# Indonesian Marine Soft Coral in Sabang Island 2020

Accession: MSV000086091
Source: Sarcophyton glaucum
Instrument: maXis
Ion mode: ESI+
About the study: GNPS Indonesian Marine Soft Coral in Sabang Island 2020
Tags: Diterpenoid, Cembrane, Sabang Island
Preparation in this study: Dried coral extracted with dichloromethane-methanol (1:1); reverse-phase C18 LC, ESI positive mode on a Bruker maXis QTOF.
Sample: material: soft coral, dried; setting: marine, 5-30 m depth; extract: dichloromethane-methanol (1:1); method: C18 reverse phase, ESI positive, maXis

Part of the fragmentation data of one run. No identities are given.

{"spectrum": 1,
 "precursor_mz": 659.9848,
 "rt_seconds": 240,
 "Mz": [339.186,340.185,341.199,342.201,343.215,344.212,345.226,357.198,358.205,622.028],
 "height": [15,6,100,37,65,8,13,9,6,9]}

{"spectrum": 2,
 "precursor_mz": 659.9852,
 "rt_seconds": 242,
 "Mz": [323.196,339.176,341.198,342.202,343.215,344.219,345.187,345.236,358.195,359.210],
 "height": [3,8,100,28,12,7,3,4,3,5]}

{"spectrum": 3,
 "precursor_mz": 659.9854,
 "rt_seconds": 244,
 "Mz": [325.204,327.218,339.184,340.188,341.197,342.202,343.213,344.214,357.194,359.207],
 "height": [6,6,11,6,100,27,46,12,6,8]}

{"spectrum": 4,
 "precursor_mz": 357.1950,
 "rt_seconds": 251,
 "Mz": [149.032,161.033,187.089,243.119,311.150,313.165,314.167,325.167,327.180,357.193],
 "height": [11,8,9,10,18,100,7,17,10,15]}

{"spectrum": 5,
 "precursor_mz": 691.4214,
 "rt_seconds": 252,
 "Mz": [106.008,187.087,313.168,339.186,341.202,355.183,355.214,357.194,358.197,359.214],
 "height": [8,10,27,11,8,11,14,100,21,37]}

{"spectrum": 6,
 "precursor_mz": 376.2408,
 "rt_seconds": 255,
 "Mz": [137.070,145.078,151.051,185.112,187.095,203.123,299.192,339.180,374.258,376.238],
 "height": [10,8,7,7,7,7,14,13,7,100]}

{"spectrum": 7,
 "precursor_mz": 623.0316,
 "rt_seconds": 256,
 "Mz": [393.964,413.971,415.967,455.983,475.990,477.985,540.004,541.006,558.015,623.032],
 "height": [17,12,11,15,17,33,85,10,27,100]}

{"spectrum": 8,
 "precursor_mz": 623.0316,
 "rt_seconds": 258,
 "Mz": [331.944,393.964,413.970,415.966,455.983,475.990,477.985,540.004,558.015,623.032],
 "height": [8,17,11,11,14,16,29,76,25,100]}

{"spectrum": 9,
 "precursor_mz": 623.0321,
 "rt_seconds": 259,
 "Mz": [331.943,393.963,413.971,415.966,455.983,475.990,477.985,540.004,558.015,623.032],
 "height": [10,18,12,12,17,19,32,86,29,100]}

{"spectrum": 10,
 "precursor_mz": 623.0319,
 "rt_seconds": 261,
 "Mz": [393.963,413.971,415.966,455.983,475.989,477.986,540.004,541.007,558.015,623.031],
 "height": [16,11,10,15,17,29,74,9,26,100]}

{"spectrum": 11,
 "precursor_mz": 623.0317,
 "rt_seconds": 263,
 "Mz": [393.964,413.970,415.966,455.983,475.989,477.986,540.004,541.007,558.016,623.032],
 "height": [18,12,13,17,18,34,86,10,29,100]}

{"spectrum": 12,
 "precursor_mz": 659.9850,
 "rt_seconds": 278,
 "Mz": [335.169,339.183,341.198,342.203,343.214,344.220,345.230,346.234,357.196,359.214],
 "height": [9,16,83,16,100,19,45,10,9,6]}

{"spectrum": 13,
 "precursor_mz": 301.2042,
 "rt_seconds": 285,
 "Mz": [107.056,119.057,121.073,133.075,143.061,145.076,157.077,163.088,171.094,301.204],
 "height": [48,57,44,48,59,63,50,59,51,100]}

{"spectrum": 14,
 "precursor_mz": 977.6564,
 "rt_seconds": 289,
 "Mz": [339.181,340.194,341.199,342.202,343.204,355.208,538.106,644.007],
 "height": [12,5,100,26,5,4,4,6]}

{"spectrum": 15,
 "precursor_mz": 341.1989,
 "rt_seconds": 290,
 "Mz": [105.041,108.060,119.056,158.905,169.078,199.091,266.177,324.190,339.183,341.200],
 "height": [4,5,4,4,6,3,4,3,15,100]}

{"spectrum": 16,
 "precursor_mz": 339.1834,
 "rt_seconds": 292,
 "Mz": [91.022,93.039,121.076,143.061,149.107,151.086,157.080,163.021,277.098,339.182],
 "height": [6,12,6,6,8,5,9,6,5,100]}

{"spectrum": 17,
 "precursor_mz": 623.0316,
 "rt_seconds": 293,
 "Mz": [331.943,393.964,413.971,415.966,455.983,475.989,477.985,540.004,558.015,623.032],
 "height": [10,17,11,11,15,19,34,83,27,100]}

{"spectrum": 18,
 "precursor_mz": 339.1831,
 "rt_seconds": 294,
 "Mz": [93.038,119.056,125.069,143.060,175.130,185.109,279.078,339.184],
 "height": [24,28,39,21,18,21,27,100]}

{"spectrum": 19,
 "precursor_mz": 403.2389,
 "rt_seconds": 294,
 "Mz": [84.929,147.094,151.054,159.095,325.202,342.203,343.216,385.230,401.216,403.239],
 "height": [4,3,3,5,4,3,11,12,4,100]}

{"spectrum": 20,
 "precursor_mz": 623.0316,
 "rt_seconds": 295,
 "Mz": [331.943,393.964,413.970,415.966,455.982,475.990,477.985,540.004,558.015,623.031],
 "height": [11,19,13,11,19,21,34,88,30,100]}

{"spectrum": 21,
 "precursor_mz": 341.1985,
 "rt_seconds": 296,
 "Mz": [107.057,133.076,143.061,145.076,149.072,157.076,171.097,227.163,339.176,341.199],
 "height": [4,3,3,3,3,4,4,3,5,100]}

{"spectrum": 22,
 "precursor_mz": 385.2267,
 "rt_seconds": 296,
 "Mz": [91.023,95.055,107.057,147.093,323.188,325.201,326.206,327.218,383.212,385.226],
 "height": [4,4,5,7,10,14,4,4,16,100]}

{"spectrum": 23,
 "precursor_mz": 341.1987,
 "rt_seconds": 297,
 "Mz": [119.059,123.054,131.059,133.073,147.094,161.110,163.090,270.933,339.183,341.200],
 "height": [10,6,6,8,7,6,7,7,25,100]}

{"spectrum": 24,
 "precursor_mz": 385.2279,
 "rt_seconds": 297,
 "Mz": [107.054,121.037,131.061,325.201,341.177,367.214,371.048,371.178,383.209,385.227],
 "height": [5,6,5,17,6,5,7,5,20,100]}

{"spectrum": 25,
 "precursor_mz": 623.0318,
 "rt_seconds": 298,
 "Mz": [331.944,393.964,413.970,415.966,455.983,475.989,477.985,540.004,558.015,623.031],
 "height": [10,18,11,11,15,17,31,82,27,100]}

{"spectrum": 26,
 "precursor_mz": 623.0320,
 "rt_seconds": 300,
 "Mz": [331.944,393.963,413.971,415.966,455.983,475.990,477.985,540.004,558.015,623.032],
 "height": [8,16,10,10,14,16,29,75,25,100]}

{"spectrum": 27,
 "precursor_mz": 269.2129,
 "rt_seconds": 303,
 "Mz": [119.058,133.075,143.061,157.078,159.094,171.095,173.110,186.200,213.146,269.210],
 "height": [77,92,72,73,57,64,51,58,52,100]}

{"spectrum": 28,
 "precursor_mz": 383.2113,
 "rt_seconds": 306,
 "Mz": [93.038,105.040,121.074,133.075,135.091,323.185,325.200,326.209,341.199,383.210],
 "height": [4,6,5,7,4,8,6,5,5,100]}

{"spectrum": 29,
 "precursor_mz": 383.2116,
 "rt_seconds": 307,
 "Mz": [119.059,131.062,147.091,157.078,159.094,161.109,323.186,325.201,341.196,383.212],
 "height": [5,4,4,4,7,4,8,11,8,100]}

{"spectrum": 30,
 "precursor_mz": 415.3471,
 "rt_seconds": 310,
 "Mz": [70.029,115.058,116.042,133.071,158.058,361.312,379.324,380.309,397.333,398.321],
 "height": [15,100,44,14,13,11,12,10,14,10]}
